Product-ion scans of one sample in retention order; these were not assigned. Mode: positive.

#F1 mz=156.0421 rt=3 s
# m/z	INTENSITY
156.042	100
113.964	39
72.938	27
131.975	22
130.063	15
74.097	14
90.948	10
115.964	5
114.967	3
132.976	2
132.959	2
96.938	2
108.959	2
152.184	2
96.913	2

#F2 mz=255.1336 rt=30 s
# m/z	INTENSITY
255.132	100
209.128	57
123.092	43
196.097	32
70.066	18
195.113	13
84.081	12
150.091	9
110.072	9
140.082	9
156.077	7
81.034	7
109.076	6
72.082	6
98.061	5
116.071	5
136.076	5
114.103	5
60.056	5
236.128	5
101.060	4
158.092	4

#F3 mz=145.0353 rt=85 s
# m/z	INTENSITY
122.020	100
84.960	10
97.008	9
145.035	5
72.082	4
104.009	3
102.971	3
120.981	1
118.065	1
120.025	1

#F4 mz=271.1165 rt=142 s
# m/z	INTENSITY
271.117	100
70.066	13
86.097	10
266.033	6
129.102	5
226.834	5
85.066	4

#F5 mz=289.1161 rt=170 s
# m/z	INTENSITY
90.977	100
70.066	73
174.088	54
86.098	33
63.083	26

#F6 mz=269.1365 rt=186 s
# m/z	INTENSITY
269.137	100
252.159	13
119.086	10
237.989	9

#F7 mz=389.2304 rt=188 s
# m/z	INTENSITY
389.231	100
86.097	16
371.257	11
353.248	9
335.238	9
129.103	8
120.081	7
180.102	6
72.082	6
84.081	6
135.015	5
246.037	5
70.066	5
147.116	5
81.071	5

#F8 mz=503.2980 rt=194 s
# m/z	INTENSITY
503.299	100
86.097	11
467.245	6
150.067	5
267.303	5
138.038	5
62.008	4

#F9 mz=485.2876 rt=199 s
# m/z	INTENSITY
485.288	100
70.066	22
86.097	16
302.152	13
110.072	12
129.103	9
136.076	8
450.094	8
156.077	7

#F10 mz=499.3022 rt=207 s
# m/z	INTENSITY
499.307	100
86.097	11
70.066	9
166.086	7
378.459	6
61.899	5

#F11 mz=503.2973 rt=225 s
# m/z	INTENSITY
503.294	100
485.287	12
86.097	11
70.066	5
426.111	4
247.896	4
417.174	4
301.977	4
121.102	4
129.992	3

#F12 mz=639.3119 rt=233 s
# m/z	INTENSITY
345.155	100
224.066	70
389.145	64
514.228	56
212.066	56
470.241	21
140.068	20
639.314	17
346.158	15
390.148	7
126.127	7
142.146	5
51.951	5
60.988	5

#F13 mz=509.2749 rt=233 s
# m/z	INTENSITY
180.102	100
144.081	29
168.102	14
217.097	11
293.186	8
181.105	6
305.186	3
126.092	3
108.081	2
145.084	2
169.105	1
380.184	1
104.853	1
138.091	1
325.763	1
136.098	1

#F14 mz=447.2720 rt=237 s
# m/z	INTENSITY
447.271	100
429.301	13
81.071	10
411.293	10
95.086	10
93.070	10
107.086	8
322.200	7
121.101	7
135.118	7
119.085	6
109.102	6
159.116	6
69.071	6
183.117	6
322.085	6
83.087	5
105.070	5
109.065	5
84.081	4

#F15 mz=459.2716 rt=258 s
# m/z	INTENSITY
459.270	100
95.086	11
109.102	9
69.071	8
145.101	8
81.071	8
441.257	8
107.086	8
119.086	6
133.102	5
171.117	5
405.283	5
329.249	5
121.102	5
137.097	5
83.086	4
372.819	4
175.113	4
133.887	4
442.814	4
57.071	4
161.133	4

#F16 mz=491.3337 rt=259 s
# m/z	INTENSITY
491.336	100
109.102	14
147.117	10
472.307	9
99.081	8
93.070	7
444.242	7
400.016	7
121.102	7
81.070	7

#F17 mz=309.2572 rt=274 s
# m/z	INTENSITY
309.258	100
199.149	17
159.117	16
95.086	13
161.132	12
107.086	12
185.133	11
209.133	11
149.133	10
81.070	10
208.125	9
145.101	9
147.117	9
109.101	9
135.117	8
93.071	8
273.186	8
201.165	7
133.102	7
213.164	6
175.148	6
173.133	5

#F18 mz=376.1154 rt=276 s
# m/z	INTENSITY
376.115	100
357.271	19
161.133	9
159.117	9
59.930	6

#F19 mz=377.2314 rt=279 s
# m/z	INTENSITY
359.222	100
377.230	64
323.200	23
341.213	17
149.096	16
133.101	13
163.074	12
179.107	12
295.206	11
360.226	11
215.143	10
135.117	10
278.733	8
193.122	8
81.071	7
244.730	7

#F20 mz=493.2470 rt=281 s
# m/z	INTENSITY
465.252	100
447.241	37
429.232	19
466.254	18
483.260	11
488.266	8
332.145	8
366.021	7
274.040	7
268.917	7
418.318	7
121.102	6
99.051	6

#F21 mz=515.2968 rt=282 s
# m/z	INTENSITY
515.293	100
497.284	29
283.985	4
110.939	4

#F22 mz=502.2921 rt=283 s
# m/z	INTENSITY
502.295	100
483.309	8
484.313	7
436.728	5
105.071	4
64.988	4
247.264	3
107.086	3
164.070	3

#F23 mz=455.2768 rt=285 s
# m/z	INTENSITY
455.275	100
109.102	18
95.086	12
107.086	11
81.070	10
149.133	10
119.086	9
133.102	9
159.117	9
173.132	8
426.034	7
253.196	6
149.098	6
69.070	6
172.027	6
76.899	5
103.866	5
55.055	5

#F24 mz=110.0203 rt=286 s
# m/z	INTENSITY
87.005	100
67.055	27
96.010	21
81.071	9
88.005	8
68.943	6
55.055	6
105.003	6
72.938	5
97.010	5
67.936	5
90.948	4
79.055	3
93.070	3
78.000	3
68.953	3
86.007	3
82.066	2
83.061	2

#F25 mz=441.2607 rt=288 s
# m/z	INTENSITY
441.258	100
109.101	13
159.116	12
95.086	11
81.071	9
107.086	9
121.102	9
147.117	8
145.102	8
133.102	8
131.085	8
149.096	8
395.297	7
69.071	7
203.142	6
119.086	6
67.055	6
154.199	5
93.070	5
192.836	5
199.190	5
105.070	5

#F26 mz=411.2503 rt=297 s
# m/z	INTENSITY
411.249	100
95.086	12
109.102	8
197.132	8
81.071	8
159.117	7
171.118	7
145.101	6
157.101	6
173.133	5
223.150	5
147.117	5
393.319	5
187.148	5
161.097	5
119.086	4
253.194	4
173.096	4
93.071	4
256.824	4
76.938	3

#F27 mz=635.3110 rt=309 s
# m/z	INTENSITY
349.144	100
367.154	44
224.059	23
510.228	16
331.133	14
456.218	10
242.070	10
385.143	8
343.140	8
350.148	7
254.071	5
180.102	4
635.313	4
372.160	3
361.144	3
368.158	3
511.228	2
206.049	2
238.075	1
403.154	1
164.047	1
91.903	1

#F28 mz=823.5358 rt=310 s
# m/z	INTENSITY
449.258	100
431.246	59
81.071	18
450.262	16
413.238	10
472.277	9
357.280	8
599.608	7
251.838	6
505.988	6
595.545	5
76.089	5
472.541	5
105.014	5

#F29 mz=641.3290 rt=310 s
# m/z	INTENSITY
224.066	100
337.150	58
212.066	37
315.168	19
349.150	10
225.069	6
338.153	5
355.161	4
641.327	2
202.084	2
316.174	1
327.166	1
350.154	1
213.070	1

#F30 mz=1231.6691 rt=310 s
# m/z	INTENSITY
349.144	100
367.154	50
510.228	12
456.219	11
224.059	10
385.144	10
350.145	8
331.133	7
242.070	4
361.142	3
273.734	3
264.315	3
241.870	3
213.188	2
148.976	2

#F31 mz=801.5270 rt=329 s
# m/z	INTENSITY
411.250	100
413.266	80
412.254	39
414.270	11
77.928	7
90.086	6
130.882	5

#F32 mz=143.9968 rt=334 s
# m/z	INTENSITY
84.960	100
122.020	92
79.019	66
88.024	64
102.971	20
121.966	20
56.966	13
120.981	12
97.008	10
134.013	8
62.930	7
120.024	5
70.013	5
97.029	4
128.062	4
60.958	4
129.070	4
116.002	3
140.030	3
103.957	3
78.997	2
138.989	2

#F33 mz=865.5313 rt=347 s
# m/z	INTENSITY
80.949	100
473.239	27
437.265	22
82.945	11
474.242	7
473.306	4
435.248	4
532.074	4

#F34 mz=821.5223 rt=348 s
# m/z	INTENSITY
447.242	100
429.229	35
448.245	17
465.254	11
659.173	7
684.457	6
541.661	6
372.416	6
231.846	5
333.119	5
275.191	5
72.913	5
76.985	5
62.987	5
96.887	5
70.894	5
67.918	4

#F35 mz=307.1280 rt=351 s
# m/z	INTENSITY
307.128	100
159.039	52
81.070	11
101.946	6
90.042	6
86.989	6

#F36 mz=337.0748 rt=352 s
# m/z	INTENSITY
337.074	100
319.243	15
95.086	10
81.071	9
199.149	7
184.175	7
217.023	7
326.836	6
234.777	6
57.997	5

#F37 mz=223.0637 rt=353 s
# m/z	INTENSITY
223.064	100
107.086	29
210.821	19
70.019	16

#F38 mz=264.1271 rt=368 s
# m/z	INTENSITY
241.111	100
259.122	87
56.966	18
223.100	9
242.113	8
196.169	7
109.101	6
204.155	6

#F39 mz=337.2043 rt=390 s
# m/z	INTENSITY
337.205	100
319.194	54
56.966	6
236.048	4
70.059	4

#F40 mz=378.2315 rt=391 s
# m/z	INTENSITY
337.205	100
355.216	96
319.194	38
378.232	9
356.218	8
255.785	7
256.234	7
119.873	6
338.205	6

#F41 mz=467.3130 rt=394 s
# m/z	INTENSITY
467.311	100
455.822	5
394.989	5

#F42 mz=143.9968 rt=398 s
# m/z	INTENSITY
84.960	100
88.024	95
79.019	93
121.966	81
122.020	30
102.971	24
56.966	17
120.981	12
120.965	11
134.013	10
62.930	10
103.956	10
128.062	6
70.013	6
97.029	5
97.008	4
90.020	4
60.958	4
106.089	4
71.910	3

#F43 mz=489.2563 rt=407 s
# m/z	INTENSITY
421.274	100
489.260	26
382.118	23
90.978	22
93.982	20

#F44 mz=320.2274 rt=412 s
# m/z	INTENSITY
320.227	100
65.886	6
57.971	6

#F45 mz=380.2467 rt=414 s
# m/z	INTENSITY
339.221	100
357.231	46
321.210	29
340.224	9
375.243	8
80.949	5
339.262	5
380.250	4
358.233	4
81.070	3

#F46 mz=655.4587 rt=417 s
# m/z	INTENSITY
337.182	100
355.193	85
335.164	17
378.208	12
338.186	11
356.197	8
373.202	7
336.179	4
353.180	3
84.876	3
51.932	2

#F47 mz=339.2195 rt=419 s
# m/z	INTENSITY
339.221	100
321.210	32
56.966	4
322.213	4
190.801	3
166.141	2
100.868	2

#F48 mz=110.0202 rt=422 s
# m/z	INTENSITY
87.005	100
96.010	21
88.005	10
97.010	9
67.055	6
72.938	4
77.999	4
86.007	4
90.948	3
68.943	3
67.936	3
81.071	2
106.015	2
105.015	1
69.045	1
68.050	1
99.014	1
93.045	1
105.004	1

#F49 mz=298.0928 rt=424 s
# m/z	INTENSITY
298.094	100
283.069	21
268.047	13
243.055	7
137.857	7
57.071	6
95.969	6

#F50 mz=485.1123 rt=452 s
# m/z	INTENSITY
485.113	100
465.432	2
110.031	2
84.951	2

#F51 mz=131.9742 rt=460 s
# m/z	INTENSITY
97.010	100
88.005	78
89.002	44
90.904	37
98.008	37
115.965	29
117.960	14
62.930	14
121.966	12
106.015	9
87.005	9
116.972	8
86.097	8
72.938	8
113.964	6
111.020	6
131.974	5
90.948	5
100.015	5
108.914	4
108.958	4
100.025	4

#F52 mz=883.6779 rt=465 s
# m/z	INTENSITY
453.334	100
453.274	11
454.336	11
109.031	8
488.948	8
513.696	6
575.907	6
279.165	6
645.600	6
580.005	6
66.012	5
57.919	4

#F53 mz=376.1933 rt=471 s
# m/z	INTENSITY
335.167	100
333.151	19
336.171	14
351.163	5
237.058	5
89.996	3
98.869	3

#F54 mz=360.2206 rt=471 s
# m/z	INTENSITY
337.205	100
319.194	62
338.209	11
56.966	10
320.195	10
265.123	7
157.072	7
94.944	6
91.055	5
58.928	5

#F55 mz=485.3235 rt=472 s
# m/z	INTENSITY
276.876	100
221.939	92
70.950	90

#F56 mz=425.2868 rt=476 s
# m/z	INTENSITY
425.288	100
152.994	8
276.731	8

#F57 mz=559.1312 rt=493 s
# m/z	INTENSITY
559.131	100
353.953	6
460.669	6
186.886	5
51.984	4
83.005	4
57.003	4

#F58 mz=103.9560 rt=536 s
# m/z	INTENSITY
62.930	100
58.066	24
60.082	5
98.048	2
64.019	2

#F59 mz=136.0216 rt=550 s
# m/z	INTENSITY
136.022	100
109.077	8
95.061	7
108.056	3

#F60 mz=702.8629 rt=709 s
# m/z	INTENSITY
226.951	100
158.964	57
90.977	48
362.926	16
384.044	3
294.939	3
233.764	3
190.227	3

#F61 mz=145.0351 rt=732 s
# m/z	INTENSITY
122.019	100
121.966	13
84.960	13
97.008	9
145.035	5
102.971	4
104.009	2
62.930	2
140.030	2
120.981	2
78.998	1
56.966	1
120.024	1
123.023	1
103.956	1
135.008	1

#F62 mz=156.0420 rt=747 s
# m/z	INTENSITY
156.042	100
113.964	87
72.938	61
131.974	55
90.948	27
74.097	14
130.063	10
115.964	9
114.965	8
108.959	6
132.977	6
73.938	4
149.985	3
132.958	3
133.974	3
114.948	3
62.041	2
96.990	2
91.948	2
56.913	2

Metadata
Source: Rattus norvegicus
MS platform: Q Exactive
Study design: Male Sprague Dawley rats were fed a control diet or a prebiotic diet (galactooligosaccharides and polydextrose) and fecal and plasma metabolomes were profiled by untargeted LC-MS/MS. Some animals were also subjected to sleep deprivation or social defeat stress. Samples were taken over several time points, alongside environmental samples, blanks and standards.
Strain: Sprague Dawley
Sleep: sleep deprivation
Time: time point 4
Material: feces
Latitude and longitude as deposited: 42.06 N, 87.67 W
Extract: methanol-water methanol-water (1:1)
Treatment: control diet
Method: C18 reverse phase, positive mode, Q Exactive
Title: ONR Primary - Stool and Plasma
MassIVE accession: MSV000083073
